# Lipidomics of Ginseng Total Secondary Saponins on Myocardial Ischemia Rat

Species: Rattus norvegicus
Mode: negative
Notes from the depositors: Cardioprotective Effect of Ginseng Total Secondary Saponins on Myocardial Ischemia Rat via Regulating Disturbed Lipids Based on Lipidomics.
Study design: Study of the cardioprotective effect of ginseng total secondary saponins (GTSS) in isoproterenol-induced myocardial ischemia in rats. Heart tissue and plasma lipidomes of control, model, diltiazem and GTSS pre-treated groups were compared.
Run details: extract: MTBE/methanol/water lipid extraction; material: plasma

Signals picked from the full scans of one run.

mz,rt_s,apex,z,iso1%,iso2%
791.491,534,3.7e3,-,-,-
704.338,535,5.1e3,-,-,-
828.555,535,3.5e3,1,53,-
559.338,535,3.2e3,-,-,-
904.576,535,1.9e3,-,-,-
1108.721,536,5.4e3,-,-,-
626.321,536,4.2e3,-,-,-
949.673,536,2.4e3,-,-,-
627.409,537,3.0e3,-,-,-
742.500,538,2.5e3,-,-,-
772.327,538,1.6e3,-,-,-
540.332,542,2.6e3,-,-,-
792.495,544,1.8e3,-,-,-
699.323,547,2.5e3,-,-,-
569.293,547,1.5e3,-,-,-
568.134,547,1.4e3,2,109,-
568.045,547,9.8e2,-,-,-
569.376,548,4.8e3,-,-,-
545.873,548,3.0e3,-,-,-
568.127,548,1.9e3,3,150,-
568.634,548,1.8e3,-,-,-
1092.825,548,1.6e3,-,-,-
1092.941,548,1.5e3,-,-,-
568.703,548,1.5e3,-,-,-
568.684,548,1.5e3,-,-,-
1091.934,548,1.4e3,-,-,-
568.106,548,1.3e3,2,114,-
568.098,548,1.2e3,2,95,-
568.667,548,1.1e3,-,-,-
568.720,548,1.1e3,-,-,-
568.692,548,1.0e3,2,110,-
568.013,548,9.4e2,-,-,-
568.739,548,9.3e2,-,-,-
612.388,549,5.0e3,-,-,-
569.277,549,1.9e3,-,-,-
569.305,549,1.8e3,-,-,-
568.146,549,1.7e3,2,101,-
568.585,549,1.7e3,-,-,-
568.122,549,1.7e3,2,85,-
568.605,549,1.7e3,-,-,-
568.082,549,1.6e3,2,101,-
568.054,549,1.6e3,2,109,-
569.270,549,1.5e3,-,-,-
568.813,549,1.5e3,3,71,-
568.137,549,1.4e3,2,108,-
567.963,549,1.4e3,-,-,-
568.066,549,1.3e3,-,-,-
1091.473,549,1.3e3,3,232,-
567.985,549,1.2e3,-,-,-
568.754,549,1.2e3,-,-,-
568.019,549,9.7e2,-,-,-
677.498,550,3.7e3,-,-,-
569.317,550,2.8e3,-,-,-
568.157,550,2.1e3,3,125,-
1092.854,550,2.0e3,-,-,-
567.975,550,1.8e3,-,-,-
568.728,550,1.5e3,2,83,-
568.112,550,1.5e3,2,95,-
568.033,550,1.3e3,-,-,-
568.675,550,1.3e3,-,-,-
569.246,550,1.3e3,-,-,-
568.794,550,1.3e3,3,124,-
568.713,550,1.2e3,2,110,-
567.856,550,9.8e2,3,155,-
568.007,550,8.7e2,-,-,-
698.320,551,5.6e3,-,-,-
652.324,551,4.5e3,-,-,-
568.492,551,2.3e3,-,-,-
569.287,551,1.7e3,-,-,-
568.598,551,1.7e3,-,-,-
568.141,551,1.3e3,2,109,-
568.077,551,1.3e3,-,-,-
568.094,551,1.1e3,-,-,-
568.040,552,1.5e3,-,-,-
791.491,554,5.0e3,-,-,-
626.321,554,3.6e3,-,-,-
653.340,554,2.4e3,-,-,-
508.333,554,2.3e3,-,-,-
762.514,554,2.2e3,-,-,-
600.390,555,6.3e3,1,24,-
480.303,556,4.8e3,1,20,-
611.368,560,5.5e3,-,-,-
584.350,560,4.3e3,-,-,-
594.365,561,2.7e3,-,-,-
650.366,571,5.9e3,-,-,-
552.368,571,5.7e3,-,-,-
627.409,572,4.4e3,-,-,-
855.585,572,3.4e3,-,-,-
600.390,573,4.2e3,-,-,-
829.560,573,2.5e3,-,-,-
838.594,573,2.3e3,-,-,-
742.500,574,4.0e3,-,-,-
568.355,574,1.7e3,-,-,-
620.395,575,2.2e3,-,-,-
655.473,577,4.5e3,-,-,-
522.357,578,1.9e3,-,-,-
582.370,579,2.5e3,-,-,-
540.332,584,3.2e3,-,-,-
607.474,585,5.6e3,-,-,-
569.357,585,1.3e3,-,-,-
629.456,586,3.1e3,-,-,-
966.664,589,5.5e3,-,-,-
939.645,589,4.7e3,-,-,-
600.391,589,4.3e3,-,-,-
636.350,589,3.2e3,-,-,-
981.741,589,2.6e3,-,-,-
1003.691,589,2.0e3,-,-,-
1017.707,590,2.3e3,-,-,-
606.415,592,3.5e3,-,-,-
684.365,592,2.6e3,-,-,-
740.475,594,9.7e2,-,-,-
712.397,603,6.2e3,1,42,-
681.297,603,4.2e3,-,-,-
748.374,603,2.2e3,-,-,-
826.394,603,1.1e3,-,-,-
664.382,605,2.9e3,-,-,-
600.391,614,6.2e3,-,-,-
792.409,614,3.8e3,-,-,-
782.380,614,2.9e3,-,-,-
949.674,615,5.9e3,-,-,-
610.419,615,5.3e3,-,-,-
838.595,615,4.6e3,-,-,-
966.664,615,4.4e3,-,-,-
628.413,617,1.9e3,-,-,-
533.293,618,5.5e3,-,-,-
582.415,622,6.6e3,-,-,-
568.363,624,4.9e3,1,44,-
1012.666,624,4.6e3,-,-,-
563.506,625,5.5e3,-,-,-
540.331,625,2.0e3,-,-,-
742.500,626,6.6e3,-,-,-
939.644,626,5.8e3,-,-,-
677.498,626,5.3e3,-,-,-
610.419,626,5.2e3,-,-,-
966.663,626,4.0e3,-,-,-
627.409,627,5.9e3,-,-,-
608.431,628,3.4e3,-,-,-
524.277,632,4.8e3,-,-,-
479.321,632,3.0e3,-,-,-
634.446,637,4.7e3,-,-,-
734.378,640,4.3e3,-,-,-
725.510,659,2.1e3,-,-,-
939.644,660,2.1e3,-,-,-
627.410,661,5.4e3,-,-,-
621.438,661,5.2e3,-,-,-
966.664,661,2.2e3,-,-,-
772.454,663,3.0e3,-,-,-
628.413,664,1.7e3,-,-,-
610.446,665,3.5e3,-,-,-
540.331,666,1.4e3,-,-,-
509.332,667,5.4e3,-,-,-
638.441,668,6.5e3,-,-,-
940.649,668,1.4e3,-,-,-
717.520,678,4.8e3,-,-,-
601.373,679,6.3e3,-,-,-
637.350,679,6.1e3,-,-,-
715.365,679,4.0e3,-,-,-
664.369,680,6.1e3,-,-,-
790.458,684,3.9e3,-,-,-
568.363,689,4.0e3,-,-,-
855.585,689,1.5e3,-,-,-
940.647,691,1.5e3,-,-,-
763.562,694,4.0e3,-,-,-
540.332,694,1.7e3,-,-,-
649.433,697,4.0e3,-,-,-
804.473,698,3.8e3,-,-,-
873.550,702,4.1e3,-,-,-
791.491,702,1.4e3,-,-,-
838.595,704,3.2e3,-,-,-
479.357,706,6.6e3,-,-,-
413.279,706,5.2e3,-,-,-
734.395,706,3.6e3,1,62,-
822.530,707,4.2e3,-,-,-
901.546,707,3.1e3,-,-,-
845.508,707,2.5e3,-,-,-
790.583,707,2.0e3,-,-,-
685.529,708,6.6e3,1,47,-
633.438,708,4.1e3,-,-,-
426.789,708,2.8e3,-,-,-
725.510,708,1.9e3,-,-,-
699.421,708,1.4e3,-,-,-
803.509,709,6.2e3,1,68,-
557.459,709,4.7e3,-,-,-
601.394,709,3.7e3,-,-,-
950.676,709,2.7e3,-,-,-
744.423,709,2.4e3,-,-,-
826.532,709,1.5e3,-,-,-
713.419,709,1.0e3,-,-,-
830.528,710,2.2e3,-,-,-
819.507,710,1.6e3,-,-,-
740.528,710,1.5e3,-,-,-
740.473,710,1.3e3,-,-,-
740.422,711,9.9e2,-,-,-
713.452,711,9.7e2,-,-,-
805.411,712,3.3e3,-,-,-
736.481,712,2.2e3,-,-,-
852.579,713,4.3e3,-,-,-
740.476,713,2.3e3,-,-,-
762.509,715,5.6e3,1,42,45
791.492,715,2.4e3,-,-,-
